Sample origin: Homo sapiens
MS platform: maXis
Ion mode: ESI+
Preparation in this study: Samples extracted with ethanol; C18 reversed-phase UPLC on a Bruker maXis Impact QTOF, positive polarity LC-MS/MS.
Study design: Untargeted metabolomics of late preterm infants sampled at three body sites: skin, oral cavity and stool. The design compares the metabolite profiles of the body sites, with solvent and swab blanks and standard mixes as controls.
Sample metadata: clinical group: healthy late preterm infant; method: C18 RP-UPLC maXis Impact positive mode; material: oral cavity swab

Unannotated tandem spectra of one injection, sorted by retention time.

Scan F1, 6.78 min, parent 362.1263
105.0335 (100)
106.0368 (9)
163.0744 (92)
164.0780 (12)
179.0006 (4)
197.0111 (9)
215.0211 (13)

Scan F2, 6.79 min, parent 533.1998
105.0332 (84)
149.0586 (14)
163.0741 (100)
301.1077 (30)
362.1262 (76)
381.0992 (12)
399.1102 (50)
503.1367 (83)
504.1399 (27)
521.1468 (25)

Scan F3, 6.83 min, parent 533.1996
105.0331 (75)
163.0743 (100)
215.0214 (12)
301.1079 (30)
362.1265 (76)
399.1100 (51)
400.1135 (13)
503.1363 (77)
504.1396 (25)
521.1461 (33)

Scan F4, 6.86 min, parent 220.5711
77.0387 (12)
95.0498 (17)
105.0337 (100)
150.9827 (31)
160.9908 (17)
168.9942 (10)
179.0001 (31)
197.0117 (46)
215.0215 (78)
216.0250 (9)

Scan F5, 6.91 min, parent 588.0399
89.0615 (72)
102.0684 (27)
121.0656 (63)
124.0812 (31)
133.0872 (100)
177.1135 (53)
247.2071 (45)
407.2065 (30)
451.2344 (28)
495.2608 (26)

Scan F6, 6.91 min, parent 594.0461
89.0609 (57)
121.0657 (44)
133.0871 (100)
144.0779 (18)
177.1132 (39)
247.2081 (46)
291.2339 (20)
407.2072 (22)
451.2351 (29)
495.2592 (21)

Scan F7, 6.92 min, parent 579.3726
89.0616 (79)
121.0653 (52)
124.0815 (25)
133.0873 (100)
144.0782 (26)
177.1127 (49)
247.2071 (48)
291.2348 (30)
407.2067 (32)
451.2354 (29)

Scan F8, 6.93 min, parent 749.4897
89.0628 (52)
121.0679 (25)
124.0838 (21)
133.0889 (100)
177.1161 (47)
247.2114 (55)
291.2385 (41)
746.4613 (32)
746.9650 (29)
747.4686 (20)

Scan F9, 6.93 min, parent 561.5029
89.0624 (15)
121.0680 (17)
133.0889 (23)
177.1176 (8)
247.2117 (11)
307.2704 (10)
419.3981 (9)
449.3748 (8)
543.4907 (12)
561.5032 (100)

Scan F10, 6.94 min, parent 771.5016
89.0628 (51)
121.0678 (21)
124.0841 (21)
133.0891 (100)
177.1160 (51)
247.2115 (55)
291.2386 (44)
768.4749 (46)
768.9827 (45)
769.4884 (24)

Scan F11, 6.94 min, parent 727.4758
89.0629 (49)
121.0679 (25)
124.0840 (19)
133.0890 (100)
165.0950 (19)
177.1163 (54)
247.2115 (51)
291.2390 (42)
724.4483 (49)
724.9505 (35)

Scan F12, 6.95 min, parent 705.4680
89.0631 (53)
121.0687 (36)
124.0848 (22)
133.0897 (100)
177.1177 (49)
247.2125 (53)
291.2408 (39)
365.1472 (69)
702.4372 (50)
702.9385 (36)

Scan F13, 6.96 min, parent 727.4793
89.0634 (49)
121.0684 (29)
124.0840 (21)
133.0897 (100)
177.1170 (43)
247.2129 (53)
291.2404 (38)
724.4510 (50)
724.9540 (43)
725.4560 (24)

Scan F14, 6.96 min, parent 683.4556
89.0632 (58)
121.0683 (36)
124.0843 (26)
133.0898 (100)
177.1171 (51)
247.2127 (57)
291.2405 (42)
680.4239 (61)
680.9254 (42)
681.4262 (24)

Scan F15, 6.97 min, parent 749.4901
89.0631 (47)
121.0682 (25)
133.0896 (100)
144.0812 (19)
177.1174 (46)
247.2130 (55)
291.2401 (44)
746.4639 (56)
746.9689 (48)
747.4735 (28)

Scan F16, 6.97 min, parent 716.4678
89.0634 (65)
121.0683 (24)
133.0901 (100)
144.0813 (35)
166.0953 (26)
177.1172 (51)
247.2135 (60)
291.2408 (47)
407.2169 (30)
451.2436 (35)

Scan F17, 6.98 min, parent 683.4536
89.0635 (63)
121.0688 (40)
124.0848 (22)
133.0904 (100)
177.1178 (43)
247.2138 (61)
291.2415 (38)
680.4252 (73)
680.9276 (57)
681.4282 (28)

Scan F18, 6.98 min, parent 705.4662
89.0636 (55)
121.0687 (35)
133.0902 (100)
177.1177 (47)
247.2135 (52)
291.2416 (39)
365.1481 (38)
702.4402 (74)
702.9427 (60)
703.4449 (31)

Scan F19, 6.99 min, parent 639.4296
89.0634 (57)
121.0687 (45)
133.0902 (100)
165.0962 (26)
177.1177 (47)
247.2134 (65)
291.2414 (37)
636.3976 (93)
636.8998 (63)
637.4008 (35)

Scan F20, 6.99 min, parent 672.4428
89.0633 (75)
121.0683 (28)
133.0900 (100)
144.0813 (31)
177.1179 (60)
247.2133 (71)
291.2424 (51)
407.2182 (38)
451.2449 (42)
495.2728 (27)

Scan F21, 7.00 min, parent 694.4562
89.0636 (62)
133.0904 (100)
144.0817 (33)
166.0968 (24)
177.1178 (52)
247.2131 (62)
291.2416 (49)
407.2183 (30)
451.2462 (39)
495.2723 (28)

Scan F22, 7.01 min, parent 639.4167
89.0633 (59)
121.0686 (45)
133.0899 (91)
165.0952 (21)
177.1171 (43)
247.2132 (55)
291.2411 (36)
636.3964 (100)
636.8980 (70)
637.4002 (32)

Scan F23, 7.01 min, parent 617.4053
89.0631 (52)
121.0683 (45)
133.0900 (81)
177.1176 (38)
247.2130 (52)
291.2407 (31)
540.0231 (35)
614.3813 (100)
614.8839 (66)
615.3858 (32)

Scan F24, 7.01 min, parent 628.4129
89.0632 (62)
121.0688 (32)
133.0899 (100)
144.0812 (25)
177.1180 (54)
247.2124 (59)
291.2410 (44)
407.2168 (29)
451.2452 (40)
495.2732 (27)

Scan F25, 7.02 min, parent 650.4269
89.0632 (66)
133.0894 (100)
144.0814 (34)
177.1168 (49)
184.0785 (40)
247.2133 (77)
291.2404 (45)
337.1145 (64)
407.2171 (40)
451.2435 (40)

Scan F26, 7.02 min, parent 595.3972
89.0631 (46)
121.0683 (45)
133.0900 (80)
165.0959 (19)
177.1178 (34)
247.2135 (48)
291.2411 (31)
592.3684 (100)
592.8702 (69)
593.3726 (35)

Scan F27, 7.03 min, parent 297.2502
67.0583 (8)
81.0734 (25)
93.0727 (11)
95.0888 (35)
107.0889 (10)
109.1042 (20)
135.1201 (13)
155.1471 (21)
169.1263 (100)
170.1307 (10)

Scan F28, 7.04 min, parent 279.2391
67.0582 (18)
81.0732 (73)
93.0721 (29)
95.0891 (60)
107.0875 (25)
109.1035 (75)
135.1204 (34)
149.0260 (19)
169.1264 (100)
279.2413 (20)

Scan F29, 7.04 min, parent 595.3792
89.0628 (6)
121.0677 (5)
133.0896 (9)
177.1161 (5)
247.2116 (6)
291.2397 (3)
592.3644 (12)
592.8674 (10)
593.3685 (5)
595.3752 (100)

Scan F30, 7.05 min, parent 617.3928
89.0627 (6)
133.0893 (11)
177.1161 (5)
247.2122 (6)
319.2330 (26)
320.2364 (5)
540.0203 (12)
614.3791 (13)
614.8804 (9)
617.3889 (100)

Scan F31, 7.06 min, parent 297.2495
79.0572 (11)
81.0730 (38)
93.0724 (13)
95.0888 (51)
109.1040 (25)
135.1201 (15)
155.1460 (23)
169.1263 (100)
169.1628 (14)
183.1420 (31)

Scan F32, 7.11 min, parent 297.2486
81.0729 (25)
93.0723 (30)
95.0881 (41)
107.0881 (32)
109.1031 (29)
135.1196 (35)
153.1304 (74)
169.1621 (35)
183.1416 (100)
251.2422 (24)

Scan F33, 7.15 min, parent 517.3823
85.1027 (1)
89.0620 (2)
121.0677 (1)
133.0893 (3)
144.0789 (1)
177.1152 (2)
227.1332 (2)
245.1439 (1)
515.3326 (2)
517.3842 (100)

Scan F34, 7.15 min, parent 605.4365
89.0618 (4)
124.0838 (2)
133.0891 (10)
177.1159 (2)
602.2227 (12)
602.3789 (11)
602.8819 (5)
603.2276 (4)
603.3843 (8)
605.4386 (100)

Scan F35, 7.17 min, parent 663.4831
133.0886 (3)
177.1164 (1)
184.0783 (6)
261.2267 (1)
365.1457 (14)
366.1483 (3)
661.4188 (8)
661.4673 (13)
661.9178 (4)
663.4840 (100)

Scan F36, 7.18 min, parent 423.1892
89.0626 (3)
180.9946 (4)
243.1025 (2)
301.1489 (33)
302.1534 (4)
353.2098 (5)
371.2195 (7)
420.2922 (27)
421.2921 (6)
423.1890 (100)

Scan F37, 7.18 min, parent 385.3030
163.0304 (1)
207.0595 (3)
233.0729 (1)
249.1305 (2)
251.0867 (3)
277.1025 (2)
278.1031 (1)
362.2428 (2)
383.2586 (1)
385.3036 (100)

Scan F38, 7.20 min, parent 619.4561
319.2338 (3)
393.9813 (3)
456.0007 (3)
476.0052 (3)
478.0025 (6)
540.0206 (16)
558.0314 (6)
617.3942 (3)
617.4424 (11)
619.4569 (100)

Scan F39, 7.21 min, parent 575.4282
89.0627 (1)
105.0366 (1)
133.0892 (1)
149.0634 (5)
163.0793 (4)
177.1179 (1)
573.3641 (2)
573.4142 (12)
573.8647 (1)
575.4291 (100)

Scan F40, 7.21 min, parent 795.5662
133.0899 (1)
793.5502 (2)
795.5666 (100)

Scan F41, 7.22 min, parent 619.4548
393.9800 (2)
413.9865 (1)
415.9833 (1)
455.9991 (2)
476.0047 (2)
478.0004 (4)
540.0186 (10)
558.0283 (4)
617.4395 (8)
619.4552 (100)

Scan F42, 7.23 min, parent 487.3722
89.0633 (1)
133.0900 (1)
485.3571 (11)
487.3732 (100)

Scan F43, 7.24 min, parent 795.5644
133.0887 (1)
793.5497 (1)
795.5652 (100)

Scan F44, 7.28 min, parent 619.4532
393.9788 (1)
455.9980 (1)
476.0035 (1)
477.9980 (1)
540.0177 (3)
558.0286 (1)
617.4378 (1)
619.4538 (100)

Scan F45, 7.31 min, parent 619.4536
476.0057 (1)
477.9998 (1)
540.0178 (3)
558.0280 (1)
617.4383 (1)
619.4541 (100)

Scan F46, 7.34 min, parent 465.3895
71.0889 (10)
85.1043 (19)
89.0622 (81)
133.0887 (100)
134.0905 (7)
177.1152 (33)
239.1539 (9)
283.1815 (13)
333.1949 (7)
463.3146 (7)

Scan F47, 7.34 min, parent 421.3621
71.0874 (9)
85.1033 (21)
89.0622 (100)
133.0890 (87)
134.0923 (7)
151.1018 (10)
177.1154 (18)
180.9929 (11)
195.1279 (9)
239.1552 (34)

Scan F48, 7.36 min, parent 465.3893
71.0890 (12)
85.1035 (27)
89.0624 (90)
133.0884 (100)
134.0906 (9)
177.1152 (43)
239.1530 (8)
283.1812 (16)
333.1940 (11)
463.3132 (7)

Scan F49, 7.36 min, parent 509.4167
71.0892 (8)
85.1042 (20)
87.0473 (6)
89.0625 (95)
133.0885 (100)
134.0939 (10)
177.1156 (40)
274.1840 (8)
283.1822 (9)
327.2081 (9)

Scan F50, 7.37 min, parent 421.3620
71.0886 (10)
85.1035 (19)
89.0626 (100)
133.0891 (86)
134.0927 (12)
151.1002 (8)
177.1151 (20)
195.1263 (8)
239.1530 (24)
274.1869 (7)

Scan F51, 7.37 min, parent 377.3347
71.0890 (19)
83.0841 (6)
85.1037 (45)
89.0623 (100)
107.0732 (8)
133.0890 (84)
149.0646 (5)
151.1004 (6)
177.1142 (13)
195.1256 (37)

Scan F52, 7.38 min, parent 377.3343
71.0886 (28)
85.1039 (42)
89.0616 (100)
107.0735 (7)
133.0884 (78)
134.0918 (7)
149.0616 (7)
151.1004 (16)
177.1147 (11)
195.1253 (30)

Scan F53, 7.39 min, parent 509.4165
71.0888 (10)
85.1039 (22)
89.0625 (84)
133.0886 (100)
134.0917 (7)
177.1163 (40)
183.2138 (7)
274.1859 (7)
283.1796 (9)
327.2079 (12)

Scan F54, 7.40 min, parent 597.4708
71.0885 (9)
85.1041 (20)
89.0622 (64)
117.0938 (6)
127.1504 (6)
133.0884 (100)
134.0919 (6)
177.1156 (44)
183.2139 (9)
221.1437 (10)

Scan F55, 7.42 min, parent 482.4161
89.0626 (16)
133.0889 (25)
137.0025 (49)
177.1157 (12)
191.0138 (20)
200.9979 (11)
219.0097 (100)
220.0124 (11)
237.0204 (10)
283.1817 (10)

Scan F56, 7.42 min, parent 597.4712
85.1037 (14)
89.0625 (64)
113.1352 (7)
133.0884 (100)
134.0919 (7)
177.1153 (37)
183.2143 (9)
221.1429 (6)
362.2389 (7)
415.2635 (8)

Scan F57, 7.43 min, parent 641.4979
71.0884 (8)
85.1040 (15)
87.0474 (7)
89.0623 (69)
117.0935 (8)
133.0884 (100)
177.1152 (45)
183.2137 (13)
221.1424 (8)
325.2061 (7)

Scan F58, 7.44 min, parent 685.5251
85.1037 (14)
87.0471 (7)
89.0623 (59)
113.1348 (7)
117.0934 (8)
127.1511 (7)
133.0885 (100)
177.1156 (46)
183.2138 (18)
221.1422 (10)

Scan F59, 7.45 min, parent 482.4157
89.0620 (20)
133.0884 (28)
137.0022 (48)
177.1161 (11)
191.0144 (20)
200.9976 (11)
219.0097 (100)
220.0122 (11)
237.0199 (8)
283.1815 (12)

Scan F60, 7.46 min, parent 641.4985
71.0893 (8)
85.1039 (16)
89.0626 (75)
113.1354 (7)
117.0934 (9)
133.0883 (100)
134.0917 (6)
177.1156 (46)
183.2143 (17)
221.1418 (8)

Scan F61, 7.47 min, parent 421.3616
134.9869 (9)
152.9977 (39)
162.9823 (30)
180.9933 (100)
181.9968 (3)
199.0042 (17)
237.0576 (5)

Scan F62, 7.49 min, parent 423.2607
134.9871 (12)
152.9980 (45)
162.9825 (35)
180.9934 (100)
181.9971 (5)
199.0044 (16)
237.0574 (5)

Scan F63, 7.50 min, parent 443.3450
177.0327 (1)
179.0717 (3)
259.0396 (2)
287.1090 (1)
315.1043 (3)
333.1149 (2)
343.1729 (1)
371.1667 (1)
389.1793 (5)
443.3451 (100)

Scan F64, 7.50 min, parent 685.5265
85.1033 (18)
87.0479 (8)
89.0624 (67)
117.0935 (7)
133.0885 (100)
134.0923 (8)
177.1155 (56)
183.2146 (21)
221.1426 (11)
472.3097 (14)

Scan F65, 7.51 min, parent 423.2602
134.9868 (11)
152.9979 (46)
162.9824 (35)
180.9932 (100)
181.9966 (5)
199.0042 (15)
237.0569 (4)

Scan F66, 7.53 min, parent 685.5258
71.0891 (7)
85.1036 (9)
89.0623 (54)
117.0932 (9)
133.0883 (100)
134.0926 (7)
177.1158 (45)
183.2140 (17)
221.1429 (9)
271.2681 (7)

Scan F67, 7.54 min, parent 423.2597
89.0622 (5)
133.0888 (4)
134.9866 (10)
152.9976 (45)
162.9821 (34)
180.9930 (100)
181.9967 (4)
199.0038 (16)
237.0576 (4)

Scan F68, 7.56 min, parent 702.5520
85.1038 (11)
89.0622 (49)
133.0883 (100)
177.1154 (59)
183.2134 (20)
221.1423 (15)
503.3172 (11)
685.5248 (23)
686.5294 (11)
702.5530 (38)

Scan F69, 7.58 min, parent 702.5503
89.0621 (50)
133.0879 (100)
177.1152 (59)
183.2134 (24)
221.1417 (12)
271.2675 (8)
315.2957 (10)
503.3157 (13)
685.5224 (23)
702.5511 (33)

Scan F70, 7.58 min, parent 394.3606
71.0892 (21)
85.1030 (20)
89.0625 (89)
133.0884 (100)
145.1045 (14)
151.0993 (26)
157.1039 (11)
159.1206 (14)
177.1149 (21)
195.1259 (78)

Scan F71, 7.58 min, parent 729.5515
85.1037 (10)
89.0620 (53)
117.0933 (13)
133.0885 (100)
134.0917 (10)
177.1150 (39)
183.2147 (13)
680.4460 (13)
695.4195 (23)
727.4710 (9)

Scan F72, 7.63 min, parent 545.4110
227.1314 (1)
245.1448 (1)
487.3707 (2)
503.3365 (1)
543.3970 (3)
545.4119 (100)

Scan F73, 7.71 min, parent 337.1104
109.1015 (5)
189.0476 (5)
251.0868 (7)
277.1009 (5)
321.1245 (5)
337.1097 (100)

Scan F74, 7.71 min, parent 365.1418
151.1002 (8)
215.0231 (6)
243.1010 (6)
362.7419 (7)
365.1422 (100)

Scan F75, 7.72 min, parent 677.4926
337.1099 (12)
338.1132 (2)
355.2894 (1)
365.1412 (24)
366.1458 (4)
675.4705 (2)
677.4934 (100)

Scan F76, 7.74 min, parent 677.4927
133.0871 (1)
337.1098 (17)
338.1130 (2)
365.1421 (31)
366.1446 (6)
675.4583 (2)
677.4932 (100)

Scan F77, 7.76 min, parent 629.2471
89.0616 (7)
133.0880 (10)
177.1139 (7)
261.1133 (28)
287.0930 (5)
409.1335 (29)
410.1330 (7)
507.2065 (11)
508.2120 (6)
629.2468 (100)

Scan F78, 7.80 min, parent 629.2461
89.0615 (18)
133.0875 (32)
177.1146 (13)
261.1137 (30)
409.1324 (31)
410.1348 (10)
507.2064 (13)
611.4827 (10)
627.4483 (6)
629.2473 (100)

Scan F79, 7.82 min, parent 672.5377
85.1045 (12)
89.0616 (46)
133.0883 (100)
177.1135 (55)
197.2305 (13)
355.2886 (17)
459.2838 (11)
655.5078 (12)
669.4404 (10)
672.5310 (26)

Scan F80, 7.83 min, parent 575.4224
261.1127 (1)
337.1102 (5)
338.1152 (2)
365.1417 (2)
366.1442 (1)
385.3152 (2)
397.3507 (2)
572.3761 (1)
573.4076 (11)
575.4222 (100)

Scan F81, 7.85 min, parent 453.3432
133.0874 (4)
175.1131 (4)
205.1623 (17)
215.1472 (6)
229.1624 (13)
233.1568 (18)
395.2115 (7)
435.3326 (14)
451.2747 (100)
453.3445 (26)

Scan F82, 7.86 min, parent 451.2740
89.0626 (5)
163.1152 (5)
205.1621 (15)
215.1452 (5)
229.1609 (12)
233.1557 (10)
247.1712 (5)
395.2106 (7)
435.3308 (7)
451.2744 (100)

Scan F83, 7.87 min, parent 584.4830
85.1038 (14)
89.0619 (49)
133.0880 (100)
177.1146 (49)
197.2277 (16)
227.1295 (14)
371.2364 (27)
483.3744 (32)
484.3795 (18)
567.4565 (20)

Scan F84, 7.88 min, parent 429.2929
107.0870 (13)
125.0619 (11)
125.0979 (32)
151.0774 (64)
179.0723 (70)
197.0841 (45)
207.0678 (19)
225.0773 (100)
427.3121 (66)
427.3458 (98)

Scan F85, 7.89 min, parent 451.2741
89.0609 (5)
133.0881 (8)
177.1156 (3)
205.1624 (3)
229.1612 (5)
239.1527 (6)
383.3377 (6)
395.2127 (10)
425.3453 (3)
451.2739 (100)

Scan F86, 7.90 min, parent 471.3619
161.1360 (5)
383.3361 (34)
384.3393 (8)
425.3475 (30)
426.3525 (10)
435.3342 (5)
453.3433 (100)
454.3465 (31)
455.3533 (4)
469.3423 (8)

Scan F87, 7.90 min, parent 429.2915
125.0632 (4)
125.0975 (11)
151.0776 (23)
152.0814 (5)
179.0725 (29)
197.0826 (27)
207.0666 (6)
225.0783 (32)
226.0806 (4)
427.3465 (100)

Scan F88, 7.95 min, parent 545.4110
117.0911 (1)
175.1381 (1)
313.2012 (1)
337.1092 (1)
389.2559 (1)
447.3005 (1)
505.3433 (1)
543.3589 (2)
543.3906 (2)
545.4107 (100)

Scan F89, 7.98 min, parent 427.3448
105.0353 (3)
131.0902 (3)
135.1189 (3)
137.1336 (3)
273.2256 (5)
311.2962 (3)
381.3228 (18)
382.3227 (7)
411.3657 (4)
427.3447 (100)

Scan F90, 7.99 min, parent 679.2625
337.1096 (54)
338.1124 (10)
365.1411 (100)
366.1428 (25)
677.4919 (79)

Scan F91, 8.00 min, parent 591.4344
411.3680 (100)
412.3720 (33)
413.3760 (5)
429.3786 (4)
589.4375 (25)

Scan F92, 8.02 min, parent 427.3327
149.1354 (8)
159.1175 (5)
187.1132 (7)
243.1760 (5)
273.2269 (11)
311.2964 (7)
340.2817 (6)
381.3215 (46)
382.3249 (10)
427.3391 (100)

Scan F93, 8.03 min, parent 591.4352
411.3683 (100)
412.3711 (31)
413.3760 (4)
429.3806 (3)
589.4377 (19)

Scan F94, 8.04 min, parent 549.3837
142.0629 (1)
243.1217 (1)
337.1064 (3)
421.2314 (1)
545.4100 (1)
546.3547 (2)
546.4131 (13)
547.3668 (9)
547.4143 (5)
549.3844 (100)

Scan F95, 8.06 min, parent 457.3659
175.1497 (4)
193.1612 (5)
215.1465 (4)
403.3411 (4)
421.3521 (31)
422.3559 (11)
437.3482 (14)
439.3644 (11)
440.3674 (3)
455.3591 (100)

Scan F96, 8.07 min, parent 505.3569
101.0598 (1)
156.0773 (1)
337.1677 (2)
377.2023 (2)
501.3943 (1)
502.3179 (1)
502.3861 (15)
503.3440 (3)
503.3904 (5)
505.3568 (100)

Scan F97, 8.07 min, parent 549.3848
545.4088 (4)
546.4136 (82)
547.3715 (9)
547.4179 (23)
549.3835 (100)

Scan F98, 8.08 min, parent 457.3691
175.1495 (6)
187.1486 (4)
193.1604 (4)
215.1458 (5)
403.3439 (5)
421.3527 (39)
422.3560 (12)
437.3475 (15)
439.3623 (13)
455.3580 (100)

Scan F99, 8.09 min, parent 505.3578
501.3769 (3)
502.3867 (69)
503.3886 (21)
505.3576 (100)

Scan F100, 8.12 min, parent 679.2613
337.1088 (51)
338.1140 (9)
365.1409 (100)
366.1437 (21)
677.4904 (15)
